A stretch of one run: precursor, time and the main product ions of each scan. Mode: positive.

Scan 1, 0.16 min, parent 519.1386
# DOMINANT
299.0618
# MAJOR
167.0556
# MINOR
415.0353 359.0284 344.9750 281.0512 149.0449 91.0577
# TRACE
335.1301 335.0917 331.3789 318.3854 271.7058 239.0952 224.7582 223.0623 82.9170 73.0477

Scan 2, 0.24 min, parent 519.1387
# DOMINANT
299.0613
# MAJOR
167.0551
# MINOR
415.0364 359.0291 344.9764 335.1159 281.0523 239.0956 149.0448 91.0579
# TRACE
407.3285 403.4119 232.1793 223.0643 91.1164 82.9273 78.0022 73.0478

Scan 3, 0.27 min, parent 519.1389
# DOMINANT
299.0617
# MAJOR
167.0554
# MINOR
415.0381 344.9757 281.0525 149.0448 91.0578
# TRACE
359.0298 335.1591 335.1162 289.6935 285.7215 239.0946 225.0422 223.0625 213.9109 206.2494 73.0474

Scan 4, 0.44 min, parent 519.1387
# DOMINANT
299.0618
# MAJOR
167.0555
# MINOR
415.0367 344.9760 335.1400 281.0524 239.0947 91.0580
# TRACE
377.1307 375.8300 359.0269 223.0636 188.9466 149.0449 129.0876 73.0476 56.0435 50.0235

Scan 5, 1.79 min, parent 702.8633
# DOMINANT
226.9514
# MINOR
362.9264 158.9640
# TRACE
430.9131 294.9382 90.9771

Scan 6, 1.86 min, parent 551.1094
# DOMINANT
285.0085
# MAJOR
387.0395 371.0456 369.0324 353.0358 327.0190 266.9977
# MINOR
335.0271 323.0251 311.0253 297.0084 278.9974 269.0140 251.0024 248.9866 236.9874 224.9870 182.9767

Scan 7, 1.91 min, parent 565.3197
# DOMINANT
305.1669 261.1599
# MINOR
335.0706 299.0253
# TRACE
419.0659 335.0351 291.7323 269.7015 251.0029 224.9896 183.2292 165.1708 113.8534 84.9146 82.9100

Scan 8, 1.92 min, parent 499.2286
# DOMINANT
353.1708 335.1600
# MAJOR
317.1498 299.1389 191.1179
# TRACE
469.5341 463.2068 335.0497 335.0169 311.0655 305.3004 293.0544 261.7239 244.9987

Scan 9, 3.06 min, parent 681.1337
# DOMINANT
491.0871
# MAJOR
635.1286 473.0745
# MINOR
455.0646 423.4312 335.0076 334.9693 237.0288 219.0187
# TRACE
463.1525 398.0128 355.0349 347.0410 338.7143 303.3168 276.7584 205.0952 128.1619

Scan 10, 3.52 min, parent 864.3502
# DOMINANT
163.0753 161.0597
# MAJOR
131.0493
# MINOR
311.1264 179.0705 165.0546 137.0596
# TRACE
491.5402 187.0752 133.0650 133.0289

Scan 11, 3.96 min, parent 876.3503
# DOMINANT
341.1381 167.0703
# MAJOR
353.1388
# MINOR
371.1478 309.1120 187.0749 175.0752 161.0596
# TRACE
746.3579 670.4880 649.9070 457.2256 321.1126 281.1162 217.0865 209.0816 199.0753 191.0705

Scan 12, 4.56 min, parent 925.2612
# DOMINANT
617.1496
# MAJOR
455.0964
# MINOR
779.1998 287.0549 170.0576
# TRACE
782.0842 449.1101 437.0875 423.0740 327.1169 189.1979 151.0844 137.0592 134.8430 129.0548 125.1214 85.0289 71.0498

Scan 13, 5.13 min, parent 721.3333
# DOMINANT
721.3338 541.1967
# MINOR
703.2491
# TRACE
323.1387

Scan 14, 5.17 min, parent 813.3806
# DOMINANT
813.3780 505.2695
# MINOR
339.1241
# TRACE
351.1223 307.0986 233.2220 153.0546 98.0968

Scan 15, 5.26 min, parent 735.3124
# DOMINANT
735.3116
# MAJOR
269.0812 263.1743
# MINOR
467.2388
# TRACE
670.4675 604.2771 350.2036 334.9585 199.1504 182.1508 168.0946 88.9910 82.9185

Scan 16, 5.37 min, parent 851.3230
# DOMINANT
543.2127
# MAJOR
487.1500
# MINOR
705.2696
# TRACE
746.3682 475.1497 453.1929 388.1461 387.1408 323.1406 192.0737 191.0701 155.8500 151.0391

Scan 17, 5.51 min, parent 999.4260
# DOMINANT
999.4225
# MAJOR
971.4274 852.3565 824.3605 725.2921 489.2120 356.1597 209.0917
# MINOR
954.4000 927.4384 872.3663 855.3325 827.3341 807.3306 806.3508 461.2173 342.1443 120.0809

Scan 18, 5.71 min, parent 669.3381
# DOMINANT
669.3390 507.2841
# MAJOR
327.0493
# TRACE
506.1060 403.1541 339.1203 312.1154 88.9147

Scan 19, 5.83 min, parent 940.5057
# DOMINANT
322.0919
# MAJOR
407.3668 276.0865
# MINOR
340.1024 294.0971 217.1951 191.1793
# TRACE
746.4628 305.0658 277.0708 259.0602 252.0863 248.0918 203.1795 198.0763 189.1634 177.1639 95.0858

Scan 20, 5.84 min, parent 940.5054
# DOMINANT
322.0920
# MAJOR
407.3671 276.0866
# MINOR
340.1023 217.1947 191.1795
# TRACE
746.4573 305.0651 294.0967 277.0707 259.0597 248.0915 203.1795 198.0757 189.1633 177.1638 109.1017 95.0860

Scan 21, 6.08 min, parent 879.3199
# DOMINANT
571.2070
# MAJOR
733.2618
# MINOR
553.1960 335.0504
# TRACE
741.6043 670.4529 573.4598 508.2194 335.1127 241.9864 82.9160

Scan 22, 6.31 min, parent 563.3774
# DOMINANT
253.1404 207.0989 177.0883
# MAJOR
223.1299
# MINOR
329.1938 283.1506 193.1198
# TRACE
369.2226 299.1826 297.1660 131.1070 105.0445 69.9393

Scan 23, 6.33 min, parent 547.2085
# DOMINANT
547.2073
# MAJOR
490.1378
# MINOR
491.1445
# TRACE
473.1333 411.1914 397.1720 364.1182 362.0977 327.1335 312.0846 248.1261 192.0657 137.0232 108.8673

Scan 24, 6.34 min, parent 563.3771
# DOMINANT
207.0989 177.0883
# MAJOR
253.1405 223.1301
# MINOR
329.1920 283.1512 193.1200
# TRACE
511.1982 498.8014 369.2240 340.6868 299.1826 290.7618 251.1260 131.1066

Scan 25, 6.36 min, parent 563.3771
# DOMINANT
207.0989 177.0883
# MAJOR
253.1406 223.1301
# MINOR
329.1934 283.1507 193.1197
# TRACE
384.6819 369.2242 335.1743 335.0694 335.0327 299.1821 225.1095 144.0300 131.1067 59.0500

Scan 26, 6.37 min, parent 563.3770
# DOMINANT
253.1405 207.0988 177.0883
# MAJOR
223.1299
# MINOR
329.1934 283.1511 193.1190
# TRACE
369.2238 354.8048 353.6735 350.8926 335.0930 335.0572 299.1843 162.1332 131.1063 125.9361 82.9064

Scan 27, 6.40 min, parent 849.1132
# DOMINANT
579.0596 345.0282
# MAJOR
363.0383
# MINOR
597.0690
# TRACE
747.5889 745.6748 584.0665 510.7779 327.0177 309.0096 186.9110

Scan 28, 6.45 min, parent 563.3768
# DOMINANT
253.1406 207.0989 177.0884
# MAJOR
223.1300
# MINOR
329.1924 283.1518 193.1196
# TRACE
541.1417 393.2704 369.2241 335.1358 335.0822 335.0447 299.1826 258.2881 136.8259 131.1064 130.0688

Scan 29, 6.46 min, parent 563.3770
# DOMINANT
207.0988 177.0883
# MAJOR
253.1404 223.1302
# MINOR
329.1929 283.1518 193.1197
# TRACE
369.2233 335.8530 313.2735 309.0570 299.1829 258.1295 251.1244 131.1065 59.0498

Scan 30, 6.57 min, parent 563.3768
# DOMINANT
207.0990 177.0882
# MAJOR
253.1404 223.1298
# MINOR
283.1515 193.1195
# TRACE
369.2224 329.1931 301.1600 215.1787 212.2127 205.8414 131.1065 114.9187 77.9943 77.9836 59.0500

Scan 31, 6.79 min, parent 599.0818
# DOMINANT
599.0819 539.0615
# MAJOR
523.0650
# MINOR
511.0638
# TRACE
497.0488 344.0018 186.9135 86.8652

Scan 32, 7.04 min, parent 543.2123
# DOMINANT
543.2087 487.1495
# MAJOR
323.1375
# MINOR
475.1518 469.1402 335.0776
# TRACE
370.9149 61.0792

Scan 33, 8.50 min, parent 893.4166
# DOMINANT
333.1508
# MAJOR
615.1917 372.9888 335.2581
# MINOR
633.2017 407.1872 354.9777 298.9504
# TRACE
893.4168 539.2413 449.2002 336.9675 334.1537 331.1346 294.9584 280.9408 262.9304 198.9693

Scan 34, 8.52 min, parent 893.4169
# DOMINANT
333.1509
# MAJOR
615.1922 335.2576
# MINOR
633.2022 407.1884 372.9883 354.9772 336.9669 298.9525
# TRACE
597.1907 449.2017 363.2543 331.1331 294.9580 262.9303 230.9964 198.9683 95.0860

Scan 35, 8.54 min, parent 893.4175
# DOMINANT
333.1509
# MAJOR
615.1918 372.9886 335.2581
# MINOR
633.2026 407.1873 354.9791 298.9518
# TRACE
600.5964 449.1968 336.9693 334.1548 329.1227 318.9580 294.9553 280.9399 198.9681 195.1363

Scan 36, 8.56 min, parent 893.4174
# DOMINANT
333.1510
# MAJOR
633.2045 615.1906 372.9882 354.9775 335.2579
# MINOR
407.1867 298.9511
# TRACE
545.3260 461.9690 336.9666 262.9295 149.8086 140.8909 132.9371 95.9860

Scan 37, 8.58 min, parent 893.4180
# DOMINANT
333.1506
# MAJOR
615.1938 372.9885 335.2583
# MINOR
633.2006 407.1891 354.9778 298.9514
# TRACE
525.2518 389.4036 336.9683 312.9666 302.9362 280.9402 271.7676 271.7398

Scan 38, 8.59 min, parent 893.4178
# DOMINANT
333.1510
# MAJOR
335.2576
# MINOR
849.8673 633.2022 615.1925 407.1886 372.9875 354.9772 298.9516
# TRACE
280.9410 231.9058 187.8771 186.9288 75.8798

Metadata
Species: Baptisia tinctoria
Acquired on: Orbitrap Fusion
Material: stem
Setting: botanical garden, adult live plants
Study: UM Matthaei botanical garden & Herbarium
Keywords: Plant peptides
